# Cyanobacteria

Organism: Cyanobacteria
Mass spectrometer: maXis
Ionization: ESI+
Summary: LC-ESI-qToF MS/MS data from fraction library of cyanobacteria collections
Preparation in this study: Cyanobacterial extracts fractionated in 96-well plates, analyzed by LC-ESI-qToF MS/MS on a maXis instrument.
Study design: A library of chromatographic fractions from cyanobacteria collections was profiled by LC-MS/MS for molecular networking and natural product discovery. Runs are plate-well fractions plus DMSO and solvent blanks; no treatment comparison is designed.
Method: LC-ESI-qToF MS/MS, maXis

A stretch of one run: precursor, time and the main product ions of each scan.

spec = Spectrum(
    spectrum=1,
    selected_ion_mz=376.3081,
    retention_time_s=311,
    productMz=[344.2581,345.2621,121.0631,346.2413,348.2401,164.1028,138.0890,333.1533,268.9968,164.0717],
    h=[1000,220,124,93,63,63,60,52,49,46]
)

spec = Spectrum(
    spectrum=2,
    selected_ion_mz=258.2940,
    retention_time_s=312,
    productMz=[218.9350,179.9624,206.9385,256.2586,240.9328,181.0931,164.9396,183.9190,95.0828,178.9416],
    h=[1000,924,899,848,747,671,608,608,595,582]
)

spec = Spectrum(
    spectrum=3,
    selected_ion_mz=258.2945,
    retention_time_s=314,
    productMz=[179.9632,256.3061,256.2596,178.9419,65.0030,110.1057,197.9787,218.0906,190.1987,218.9320],
    h=[1000,460,429,348,342,342,342,335,329,323]
)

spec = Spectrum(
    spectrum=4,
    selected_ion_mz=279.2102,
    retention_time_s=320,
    productMz=[137.1315,223.1664,135.0509,109.0967,162.9738,123.1139,209.1545,163.1489,168.9980,173.1294],
    h=[1000,587,535,483,477,442,430,413,413,389]
)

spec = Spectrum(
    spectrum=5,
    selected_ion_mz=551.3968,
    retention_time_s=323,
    productMz=[295.1586,263.1305,313.1663,281.1425,296.1609,264.1360,279.1932,269.1375,251.1304,364.2006],
    h=[1000,739,421,385,272,169,161,130,98,69]
)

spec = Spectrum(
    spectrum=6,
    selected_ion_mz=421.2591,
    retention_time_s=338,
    productMz=[149.0261,260.9460,419.2555,199.0695,246.9602,419.3084,90.9787,341.2666,140.0669,241.8419],
    h=[1000,952,952,841,825,825,809,809,762,762]
)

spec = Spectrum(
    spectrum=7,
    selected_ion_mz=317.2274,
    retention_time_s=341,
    productMz=[315.2195,162.9709,240.9864,315.1894,192.8983,234.9342,292.1485,278.7759,274.9245,247.1637],
    h=[1000,524,407,266,217,193,193,190,186,172]
)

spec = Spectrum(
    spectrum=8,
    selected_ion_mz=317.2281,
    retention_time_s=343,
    productMz=[315.2261,162.9738,240.9835,315.1080,192.1251,241.0257,203.0915,264.0872,163.1451,315.1567],
    h=[1000,905,270,250,188,184,171,171,161,161]
)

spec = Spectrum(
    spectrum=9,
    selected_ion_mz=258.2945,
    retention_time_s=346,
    productMz=[256.2979,189.1658,256.2684,179.9612,221.0101,181.0792,147.1189,196.9774,134.9612,206.1033],
    h=[1000,381,369,349,226,217,213,213,209,209]
)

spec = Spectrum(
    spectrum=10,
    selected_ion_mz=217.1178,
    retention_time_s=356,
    productMz=[215.1293,190.9214,178.9489,145.0934,179.9674,113.9630,133.1356,185.1358,120.0422,156.0723],
    h=[1000,983,915,898,881,831,797,797,779,779]
)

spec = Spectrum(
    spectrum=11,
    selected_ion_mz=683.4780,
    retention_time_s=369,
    productMz=[571.2202,335.1345,277.1663,186.0874,292.9517,332.9461,415.0685,645.1395,300.1456,612.9550],
    h=[1000,982,859,772,772,754,754,737,720,720]
)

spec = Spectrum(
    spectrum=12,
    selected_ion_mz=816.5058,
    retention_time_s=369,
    productMz=[816.5164,759.4248,714.4442,390.1951,359.2035,534.8576,613.7437,689.3888,694.3352,288.1580],
    h=[1000,557,443,343,328,328,328,328,328,321]
)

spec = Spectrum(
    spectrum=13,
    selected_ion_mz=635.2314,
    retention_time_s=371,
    productMz=[361.2373,226.9507,318.9586,133.0875,243.1160,564.0938,572.7680,247.2045,482.1323,355.1866],
    h=[1000,966,900,850,817,817,817,800,800,783]
)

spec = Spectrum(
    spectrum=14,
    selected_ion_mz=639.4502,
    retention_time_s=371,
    productMz=[637.1940,383.2015,361.2399,460.8493,636.2278,250.2083,489.2642,537.0744,135.0000,636.3710],
    h=[1000,279,252,230,230,226,217,217,212,208]
)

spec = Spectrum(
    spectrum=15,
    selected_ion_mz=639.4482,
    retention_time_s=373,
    productMz=[553.2972,365.1352,606.5565,301.0050,345.0016,335.1305,257.1216,327.2330,189.9107,280.1900],
    h=[1000,845,609,567,547,516,495,495,485,485]
)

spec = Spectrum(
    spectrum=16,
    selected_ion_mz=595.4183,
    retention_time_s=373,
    productMz=[304.9092,258.0415,240.1088,235.0959,301.1431,482.2937,194.9381,257.1056,369.7897,379.8775],
    h=[1000,962,846,827,827,808,789,789,789,769]
)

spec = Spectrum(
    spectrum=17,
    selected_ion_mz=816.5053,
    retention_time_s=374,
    productMz=[390.2013,694.3502,713.4254,760.4448,796.4879,714.4359,289.1526,678.3436,655.3690,759.4326],
    h=[1000,804,715,560,548,500,494,482,423,423]
)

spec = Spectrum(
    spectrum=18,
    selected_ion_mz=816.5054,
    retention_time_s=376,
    productMz=[713.4253,390.1978,694.3486,678.3467,391.2065,655.3791,288.1540,759.4401,795.4716,408.2073],
    h=[1000,907,832,802,692,634,605,500,442,436]
)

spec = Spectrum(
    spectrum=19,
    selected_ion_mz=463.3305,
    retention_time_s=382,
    productMz=[342.8828,338.1610,143.9376,361.0279,260.9430,377.2020,327.9246,377.0741,379.9045,385.1870],
    h=[1000,964,946,928,893,857,839,839,821,821]
)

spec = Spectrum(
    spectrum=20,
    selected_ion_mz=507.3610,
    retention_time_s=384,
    productMz=[155.0719,382.2126,421.2103,445.1846,156.0748,260.1111,187.0771,246.1323,255.9136,330.2283],
    h=[1000,720,693,666,653,626,613,587,560,560]
)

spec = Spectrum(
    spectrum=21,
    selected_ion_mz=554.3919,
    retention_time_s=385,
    productMz=[551.3472,552.3583,430.8768,236.9246,215.0915,258.1089,379.1218,122.0503,363.6804,424.2386],
    h=[1000,290,278,261,256,256,256,239,239,239]
)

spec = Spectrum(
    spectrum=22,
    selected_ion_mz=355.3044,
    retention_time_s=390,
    productMz=[353.2627,288.9257,123.1167,220.9629,313.2940,344.0818,227.1328,289.1253,336.2922,353.1414],
    h=[1000,543,263,229,229,211,203,203,203,203]
)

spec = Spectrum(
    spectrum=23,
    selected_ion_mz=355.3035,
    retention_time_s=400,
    productMz=[353.2681,288.9159,220.9374,285.1557,161.0544,322.0369,246.0166,227.1174,282.8983,311.0284],
    h=[1000,533,442,370,352,333,321,315,315,309]
)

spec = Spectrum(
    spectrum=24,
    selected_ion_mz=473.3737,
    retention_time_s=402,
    productMz=[288.9326,433.1975,162.0159,445.2351,133.9776,167.8460,224.1252,431.0668,302.9005,404.9378],
    h=[1000,686,596,573,551,551,551,551,540,540]
)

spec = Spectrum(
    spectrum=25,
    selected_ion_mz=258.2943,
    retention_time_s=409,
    productMz=[239.1435,228.1205,240.2662,170.0370,239.2399,226.0031,179.9635,183.0672,123.1167,176.9629],
    h=[1000,798,771,757,757,744,689,662,649,635]
)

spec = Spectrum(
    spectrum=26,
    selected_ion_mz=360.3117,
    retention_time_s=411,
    productMz=[328.2614,329.2660,122.0925,105.0684,330.2699,130.0640,218.1597,148.0711,109.0990,160.1112],
    h=[1000,350,124,110,90,79,77,73,60,58]
)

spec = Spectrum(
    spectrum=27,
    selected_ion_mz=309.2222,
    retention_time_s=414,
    productMz=[307.2207,230.9667,245.1774,214.9131,271.0374,231.9114,288.1275,197.0193,164.9625,222.1477],
    h=[1000,894,736,697,697,644,644,605,592,579]
)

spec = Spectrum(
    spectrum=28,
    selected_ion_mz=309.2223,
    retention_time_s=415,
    productMz=[307.2235,83.0638,221.1513,198.9628,265.2589,297.9015,184.9785,230.8820,101.0061,222.1565],
    h=[1000,513,429,417,385,366,353,314,308,308]
)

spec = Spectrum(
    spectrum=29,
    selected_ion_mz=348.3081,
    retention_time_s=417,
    productMz=[346.2397,135.0531,324.0722,346.1742,111.1105,151.0924,214.9189,273.8924,309.1965,247.1260],
    h=[1000,962,886,658,646,633,633,633,608,583]
)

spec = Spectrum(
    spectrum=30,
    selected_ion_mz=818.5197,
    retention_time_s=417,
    productMz=[715.4537,390.2044,108.9746,369.9464,372.9230,391.2140,727.8604,598.1544,687.1801,774.6105],
    h=[1000,857,736,615,615,615,560,538,494,494]
)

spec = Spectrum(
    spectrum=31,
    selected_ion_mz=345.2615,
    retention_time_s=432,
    productMz=[327.1969,240.2259,326.2687,231.0879,327.2365,309.1497,245.1059,129.0498,282.3127,309.0378],
    h=[1000,805,805,663,636,610,597,584,584,571]
)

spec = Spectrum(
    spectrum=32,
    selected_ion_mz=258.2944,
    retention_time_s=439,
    productMz=[189.1630,133.9731,256.2612,184.1165,229.9247,112.0821,184.9899,192.9373,169.1198,179.9608],
    h=[1000,865,851,821,746,716,716,701,687,687]
)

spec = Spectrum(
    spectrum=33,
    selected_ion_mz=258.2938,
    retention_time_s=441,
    productMz=[256.2969,126.0000,164.9244,101.9446,215.9855,132.0882,149.1344,245.1155,192.9313,200.1102],
    h=[1000,927,794,750,735,720,706,706,676,676]
)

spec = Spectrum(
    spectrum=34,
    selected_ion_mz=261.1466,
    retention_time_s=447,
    productMz=[259.2802,258.2795,259.1119,236.0890,205.1989,232.7796,217.1358,107.9633,215.1149,218.9265],
    h=[1000,935,750,609,587,554,533,522,511,511]
)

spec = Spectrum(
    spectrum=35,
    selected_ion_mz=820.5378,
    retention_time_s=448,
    productMz=[818.5641,694.3405,226.9502,265.9536,297.1468,646.4453,556.8940,374.2430,461.0930,683.0343],
    h=[1000,612,571,429,401,401,354,347,347,333]
)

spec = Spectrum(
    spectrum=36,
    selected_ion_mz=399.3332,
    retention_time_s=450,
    productMz=[397.7411,262.9227,357.1927,376.6729,196.0487,306.1689,331.9524,300.1669,397.2888,299.1609],
    h=[1000,787,725,713,675,675,637,625,587,575]
)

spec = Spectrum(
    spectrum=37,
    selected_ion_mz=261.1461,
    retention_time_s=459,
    productMz=[259.2812,258.2791,187.0562,259.1194,130.0940,75.0049,180.9456,199.9662,162.9715,259.1674],
    h=[1000,408,342,322,316,309,290,283,263,257]
)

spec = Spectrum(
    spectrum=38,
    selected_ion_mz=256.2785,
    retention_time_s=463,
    productMz=[135.1159,254.1182,57.0196,212.0957,176.0272,109.1100,116.1107,234.0660,221.1261,113.1276],
    h=[1000,678,655,632,621,609,598,586,575,563]
)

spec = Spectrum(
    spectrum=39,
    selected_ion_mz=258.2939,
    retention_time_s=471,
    productMz=[256.2618,133.1037,219.9379,70.9068,244.2316,220.2007,189.1633,101.9508,188.9714,256.1369],
    h=[1000,524,524,476,476,447,419,409,409,409]
)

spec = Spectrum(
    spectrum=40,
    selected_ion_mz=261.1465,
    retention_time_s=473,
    productMz=[258.2765,259.2815,259.1120,179.9596,259.2262,172.0023,197.9804,101.0644,184.0273,161.0067],
    h=[1000,507,290,224,224,203,189,182,182,178]
)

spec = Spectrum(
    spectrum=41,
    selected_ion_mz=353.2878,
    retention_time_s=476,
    productMz=[220.9326,313.2873,300.9205,237.1421,338.3338,215.0360,290.0331,109.1036,279.0187,289.8874],
    h=[1000,873,860,835,784,747,683,582,582,570]
)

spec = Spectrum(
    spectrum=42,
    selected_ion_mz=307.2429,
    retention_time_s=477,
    productMz=[305.1585,189.0943,116.9635,109.0974,286.1651,286.1112,119.0673,135.0486,231.1910,159.1131],
    h=[1000,134,130,116,112,110,107,107,107,101]
)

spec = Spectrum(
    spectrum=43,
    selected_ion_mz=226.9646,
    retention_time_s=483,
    productMz=[186.9573,145.9282,158.9618,132.0700,121.0322,156.0004,187.9658,93.0753,194.1334,163.1452],
    h=[1000,870,522,464,427,398,391,384,370,355]
)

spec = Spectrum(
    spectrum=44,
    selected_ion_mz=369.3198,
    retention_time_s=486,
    productMz=[328.1915,157.0635,311.3129,323.1487,367.1156,292.9451,317.2581,349.2289,323.0629,161.0545],
    h=[1000,533,522,522,511,500,500,489,467,457]
)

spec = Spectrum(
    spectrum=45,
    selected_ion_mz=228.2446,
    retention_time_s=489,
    productMz=[145.9275,210.2188,186.9575,62.0212,131.0004,158.9589,169.1066,212.1387,177.1634,198.0686],
    h=[1000,565,492,321,321,290,269,264,254,254]
)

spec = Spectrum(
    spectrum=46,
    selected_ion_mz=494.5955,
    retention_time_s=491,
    productMz=[226.9475,288.9203,109.0309,220.9261,491.2962,166.0921,422.0280,473.2500,234.8948,406.1777],
    h=[1000,934,598,598,533,484,484,484,467,443]
)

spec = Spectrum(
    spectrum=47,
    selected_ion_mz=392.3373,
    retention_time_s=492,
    productMz=[325.2044,390.1853,361.0812,388.2010,155.1141,217.9469,261.1780,280.1935,281.9119,348.2813],
    h=[1000,894,849,849,819,819,803,803,803,758]
)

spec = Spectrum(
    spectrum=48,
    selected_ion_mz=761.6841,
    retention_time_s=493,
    productMz=[392.3122,393.3146,394.3130,391.2241,226.9377,758.5267,693.4614,681.8021,628.8653,757.6115],
    h=[1000,431,116,88,56,56,54,51,49,49]
)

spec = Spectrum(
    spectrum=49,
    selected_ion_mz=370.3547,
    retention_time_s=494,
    productMz=[338.3031,352.3202,339.3089,106.0850,353.3308,296.3342,323.1882,331.2672,259.7999,151.1488],
    h=[1000,594,457,238,106,104,104,94,93,89]
)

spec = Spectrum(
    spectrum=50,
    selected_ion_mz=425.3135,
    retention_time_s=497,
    productMz=[301.1388,288.9217,423.2590,393.0705,401.1734,384.1989,220.9390,368.2145,378.1648,354.8901],
    h=[1000,902,576,565,554,544,533,533,533,467]
)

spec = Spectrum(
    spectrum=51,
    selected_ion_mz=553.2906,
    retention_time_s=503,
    productMz=[551.3597,177.1219,551.2301,551.2734,272.9384,276.9381,532.1782,157.0636,199.1260,266.8957],
    h=[1000,281,241,236,232,222,222,217,217,217]
)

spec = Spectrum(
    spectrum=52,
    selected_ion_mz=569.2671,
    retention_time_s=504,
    productMz=[430.9166,567.3522,378.0141,382.8355,224.1102,158.9675,533.8461,175.1040,363.0201,395.2520],
    h=[1000,362,332,332,313,301,301,289,289,289]
)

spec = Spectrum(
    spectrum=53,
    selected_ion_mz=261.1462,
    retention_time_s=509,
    productMz=[259.1176,259.2799,259.0174,216.9985,259.1562,205.0531,148.0497,222.0943,128.9706,259.2000],
    h=[1000,775,523,504,487,469,432,424,415,406]
)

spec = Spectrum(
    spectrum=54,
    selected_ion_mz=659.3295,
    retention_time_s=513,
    productMz=[226.9493,657.3502,456.8341,339.2873,562.4368,527.4741,567.2711,625.7855,639.3079,380.1034],
    h=[1000,843,820,697,675,640,596,584,584,562]
)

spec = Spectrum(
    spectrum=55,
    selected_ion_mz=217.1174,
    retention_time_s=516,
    productMz=[215.1305,173.1003,215.0886,178.1273,164.0999,140.1049,170.0112,198.1779,139.9848,189.0096],
    h=[1000,541,520,500,490,469,469,429,388,367]
)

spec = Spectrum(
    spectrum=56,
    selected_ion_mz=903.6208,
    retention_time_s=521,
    productMz=[226.9485,520.2406,362.9330,288.9182,492.2508,522.2487,634.8790,461.2512,521.2396,636.2836],
    h=[1000,710,344,332,303,295,282,270,265,265]
)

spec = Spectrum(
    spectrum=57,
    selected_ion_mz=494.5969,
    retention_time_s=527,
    productMz=[226.9530,419.3574,220.9342,257.1342,158.9622,225.1002,266.1058,216.9223,288.9187,357.1507],
    h=[1000,1000,959,898,878,878,878,816,796,796]
)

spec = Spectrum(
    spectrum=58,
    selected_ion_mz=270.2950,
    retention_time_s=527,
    productMz=[230.1508,117.9275,106.0729,148.0667,95.0828,158.9597,251.2386,143.0912],
    h=[1000,979,938,938,816,816,795,755]
)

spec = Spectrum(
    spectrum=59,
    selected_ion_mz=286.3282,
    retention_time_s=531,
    productMz=[284.2923,220.9318,284.3351,274.7363,274.1428,207.1361,181.1467,183.2098,247.8963,261.8954],
    h=[1000,294,247,211,179,158,154,154,154,150]
)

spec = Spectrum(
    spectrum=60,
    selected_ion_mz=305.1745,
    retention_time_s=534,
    productMz=[218.0850,233.1623,179.0982,122.1030,147.1167,187.0664,233.0164,272.1564,184.8895,263.1180],
    h=[1000,774,640,627,560,560,547,533,520,520]
)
